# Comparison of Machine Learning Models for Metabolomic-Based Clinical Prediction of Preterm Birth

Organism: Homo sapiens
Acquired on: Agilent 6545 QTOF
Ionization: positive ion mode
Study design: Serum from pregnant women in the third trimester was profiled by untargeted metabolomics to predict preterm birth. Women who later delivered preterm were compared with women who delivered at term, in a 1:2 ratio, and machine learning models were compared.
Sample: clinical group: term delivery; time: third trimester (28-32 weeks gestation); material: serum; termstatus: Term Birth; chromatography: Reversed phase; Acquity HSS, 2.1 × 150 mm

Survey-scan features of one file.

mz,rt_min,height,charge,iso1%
200.201,9.72,8.8e2,-,-
855.562,9.72,5.2e2,-,-
548.298,9.72,5.0e2,-,-
610.307,9.72,2.3e3,1,28
604.290,9.72,1.3e3,1,27
287.633,9.72,1.1e3,-,-
546.795,9.72,5.5e2,2,103
271.658,9.72,5.2e2,-,-
801.986,9.73,1.0e3,2,93
798.978,9.73,5.5e2,2,77
288.633,9.73,2.3e3,2,33
558.293,9.73,1.0e3,1,47
811.537,9.73,9.7e2,1,41
600.278,9.73,6.6e2,-,-
550.303,9.73,5.0e2,-,-
265.143,9.73,5.0e2,-,-
305.136,9.74,7.3e2,-,-
813.985,9.74,5.8e2,2,78
551.312,9.75,1.2e3,2,57
299.218,9.75,5.2e2,-,-
291.647,9.76,3.4e3,2,32
628.298,9.76,4.8e2,-,-
417.765,9.78,9.5e2,-,-
339.192,9.78,6.9e2,-,-
255.175,9.78,6.3e2,-,-
233.192,9.78,5.9e2,-,-
219.196,9.79,1.2e3,-,-
236.222,9.79,8.0e2,-,-
325.176,9.79,4.8e2,-,-
417.263,9.80,2.2e3,-,-
326.377,9.80,1.1e3,-,-
307.166,9.80,1.0e3,-,-
414.786,9.80,7.9e2,-,-
273.110,9.81,1.8e3,-,-
411.271,9.81,1.2e3,-,-
556.349,9.81,1.0e3,2,63
291.192,9.81,9.0e2,-,-
553.872,9.81,6.1e2,2,59
534.367,9.82,8.6e2,-,-
352.199,9.82,5.5e2,-,-
454.291,9.82,5.6e2,-,-
532.360,9.83,5.7e2,-,-
767.511,9.83,1.5e3,-,-
528.409,9.83,5.5e2,-,-
279.195,9.84,1.3e3,-,-
295.189,9.84,6.3e2,-,-
395.752,9.85,9.0e2,-,-
263.198,9.85,7.9e2,-,-
737.501,9.86,2.0e3,1,35
391.164,9.86,6.9e2,-,-
347.181,9.86,5.6e2,-,-
534.337,9.86,1.6e3,2,50
325.197,9.86,5.9e2,-,-
531.859,9.87,7.4e2,-,-
395.250,9.88,2.1e3,-,-
768.514,9.88,5.9e2,-,-
69.994,9.88,5.2e2,-,-
78.999,9.89,7.3e2,-,-
267.647,9.91,2.6e3,2,24
512.324,9.91,2.2e3,2,49
339.213,9.91,7.6e2,-,-
510.347,9.92,5.0e2,-,-
373.237,9.93,6.7e2,-,-
443.183,9.93,5.0e2,-,-
381.224,9.94,6.1e2,-,-
315.195,9.95,2.5e3,1,25
724.488,9.95,8.5e2,-,-
317.207,9.95,6.8e2,-,-
236.095,9.95,5.1e2,-,-
332.138,9.95,1.4e3,-,-
368.218,9.95,1.1e3,-,-
197.593,9.95,9.7e2,-,-
218.105,9.95,7.9e2,-,-
337.176,9.95,6.9e2,-,-
718.529,9.95,5.7e2,-,-
274.180,9.96,2.1e3,1,20
400.125,9.96,1.4e3,-,-
509.846,9.96,9.1e2,-,-
619.304,9.96,4.9e2,-,-
215.107,9.97,3.3e3,2,26
185.589,9.97,3.1e3,2,24
723.485,9.97,2.7e3,-,-
489.339,9.97,2.2e3,1,30
349.168,9.97,1.3e3,2,42
421.745,9.97,7.6e2,2,51
408.122,9.97,6.8e2,-,-
350.168,9.97,5.6e2,-,-
639.385,9.97,5.0e2,-,-
293.173,9.97,4.9e2,-,-
194.593,9.98,3.1e3,2,20
393.158,9.98,2.8e3,1,23
328.179,9.98,2.6e3,2,36
249.184,9.98,2.5e3,-,-
332.221,9.98,2.3e3,-,-
161.096,9.98,1.8e3,-,-
670.314,9.98,9.6e2,1,49
237.111,9.98,8.5e2,-,-
91.504,9.98,2.8e3,-,-
206.101,9.98,2.3e3,2,38
269.138,9.98,1.0e3,-,-
546.354,9.98,7.0e2,-,-
359.218,9.98,6.2e2,-,-
370.258,9.99,2.5e3,1,23
209.118,9.99,1.0e3,-,-
165.055,9.99,6.8e2,-,-
363.156,9.99,6.6e2,-,-
297.240,9.99,6.3e2,-,-
221.117,9.99,5.6e2,-,-
629.396,9.99,5.3e2,2,65
351.213,9.99,5.0e2,-,-
319.186,10.00,5.0e2,-,-
488.334,10.01,6.6e2,-,-
490.311,10.02,2.4e3,1,18
369.202,10.02,5.2e2,-,-
269.208,10.03,5.5e2,-,-
539.318,10.03,2.2e3,1,25
490.812,10.03,1.2e3,-,-
476.274,10.04,1.6e3,-,-
495.291,10.04,5.2e2,-,-
487.833,10.05,1.1e3,-,-
327.192,10.05,1.1e3,-,-
246.624,10.05,5.7e2,-,-
261.182,10.06,5.6e2,-,-
377.192,10.06,5.4e2,-,-
679.459,10.08,3.4e3,1,28
465.820,10.08,1.2e3,2,56
607.383,10.08,7.0e2,2,75
674.503,10.08,5.6e2,-,-
429.142,10.08,5.5e2,-,-
339.192,10.08,5.2e2,-,-
468.297,10.09,2.7e3,2,53
467.261,10.11,2.8e3,1,21
140.068,10.11,1.7e3,-,-
582.893,10.12,5.7e2,-,-
576.279,10.12,5.6e2,-,-
515.313,10.13,1.8e3,2,63
580.291,10.13,1.1e3,1,35
313.670,10.13,4.7e2,-,-
603.298,10.13,8.9e2,-,-
298.144,10.13,6.3e2,-,-
295.645,10.13,6.2e2,-,-
991.668,10.13,5.6e2,-,-
586.307,10.14,1.4e3,1,29
297.146,10.14,1.2e3,-,-
104.107,10.14,3.2e3,-,-
540.318,10.14,5.9e2,-,-
296.147,10.15,4.9e2,-,-
98.984,10.15,1.1e3,-,-
445.312,10.15,5.1e2,-,-
267.172,10.16,2.5e3,1,13
292.654,10.16,1.3e3,-,-
585.370,10.16,9.7e2,2,63
312.229,10.16,5.7e2,-,-
444.308,10.18,5.2e2,-,-
636.436,10.20,8.0e2,-,-
663.427,10.20,4.7e2,-,-
446.786,10.21,1.3e3,-,-
630.477,10.21,5.0e2,-,-
443.807,10.21,1.1e3,-,-
560.879,10.23,7.1e2,2,64
369.099,10.23,7.1e2,-,-
446.284,10.23,2.9e3,-,-
635.433,10.23,2.9e3,-,-
563.357,10.24,1.3e3,1,30
343.223,10.24,1.3e3,1,28
522.354,10.25,1.9e3,1,25
319.223,10.25,1.6e3,1,18
544.336,10.25,6.9e2,-,-
563.859,10.26,8.2e2,2,47
280.654,10.26,6.0e2,-,-
91.008,10.27,8.5e2,-,-
345.166,10.27,6.2e2,-,-
287.197,10.29,7.5e2,-,-
825.552,10.29,9.2e2,1,38
204.139,10.31,1.5e3,-,-
431.314,10.31,5.3e2,-,-
424.271,10.31,2.4e3,2,52
421.794,10.32,9.4e2,-,-
480.307,10.35,1.2e3,1,28
347.263,10.35,5.6e2,-,-
409.768,10.35,5.0e2,-,-
541.344,10.35,1.6e3,2,59
502.289,10.35,5.1e2,-,-
178.089,10.36,3.1e3,2,21
198.602,10.36,1.0e3,-,-
538.867,10.36,6.7e2,2,78
166.580,10.36,6.3e2,-,-
586.451,10.36,4.8e2,-,-
591.406,10.37,2.3e3,1,24
795.542,10.37,8.4e2,1,49
291.160,10.37,4.9e2,-,-
194.593,10.38,3.4e3,2,20
399.174,10.38,1.1e3,-,-
393.157,10.38,6.5e2,-,-
438.297,10.38,6.0e2,-,-
347.182,10.38,5.7e2,-,-
354.263,10.38,4.8e2,-,-
224.093,10.38,4.8e2,-,-
333.145,10.39,7.3e2,-,-
249.184,10.39,1.1e3,-,-
